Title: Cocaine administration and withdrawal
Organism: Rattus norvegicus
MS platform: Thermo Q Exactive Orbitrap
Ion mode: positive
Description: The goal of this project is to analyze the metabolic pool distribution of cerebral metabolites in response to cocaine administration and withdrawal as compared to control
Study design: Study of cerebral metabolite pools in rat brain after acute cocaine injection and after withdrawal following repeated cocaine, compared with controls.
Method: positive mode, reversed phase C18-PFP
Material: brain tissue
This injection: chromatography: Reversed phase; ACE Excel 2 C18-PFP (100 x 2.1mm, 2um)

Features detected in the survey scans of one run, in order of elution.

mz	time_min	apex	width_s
810.2	5.95	1.4e6	3
417.4	5.95	6.6e5	4
620.5	5.95	4.5e5	2
454.0	5.95	3.7e5	4
411.5	5.96	7.5e5	5
532.2	6.01	3.7e5	5
204.1	6.01	3.1e5	3
198.8	6.02	5.6e5	9
206.7	6.02	8.4e5	3
326.7	6.02	5.3e5	3
204.8	6.03	1.4e6	3
173.0	6.03	1.3e6	3
174.9	6.03	7.6e5	3
328.7	6.03	5.7e5	3
330.8	6.03	5.4e5	3
208.7	6.03	4.9e5	3
177.0	6.03	4.2e5	3
282.6	6.03	3.7e5	3
161.0	6.03	3.5e5	2
207.9	6.03	3.3e5	3
330.0	6.03	2.6e5	3
268.7	6.03	2.2e5	3
200.9	6.03	2.1e5	6
176.1	6.03	2.0e5	3
332.8	6.03	2.0e5	3
256.8	6.03	2.0e5	3
288.2	6.03	1.7e5	5
288.8	6.03	1.6e5	4
328.1	6.03	1.4e5	3
203.1	6.03	1.3e5	3
410.9	6.07	2.1e5	4
658.2	6.09	6.0e5	5
609.3	6.09	1.4e5	16
338.4	6.12	2.8e5	3
102.2	6.17	4.5e5	24
608.3	6.17	2.7e5	16
186.8	6.23	2.8e5	10
634.2	6.23	2.3e5	8
630.2	6.23	1.6e5	4
155.1	6.23	1.3e5	10
153.1	6.25	1.6e5	5
181.0	6.26	5.9e5	7
139.1	6.26	3.2e5	5
206.6	6.26	2.2e5	2
175.0	6.26	1.7e5	2
212.7	6.26	1.5e5	11
198.1	6.26	1.4e5	17
90.2	6.27	2.2e5	6
182.0	6.28	4.0e5	5
125.1	6.28	2.6e5	5
180.3	6.28	1.6e5	13
145.2	6.28	1.5e5	20
193.9	6.30	1.6e5	15
195.8	6.30	2.2e6	10
96.9	6.30	1.1e6	16
164.2	6.30	1.4e5	25
96.1	6.36	1.6e5	11
165.0	6.40	2.5e5	24
209.8	6.57	1.9e5	32
91.1	6.70	3.5e5	29
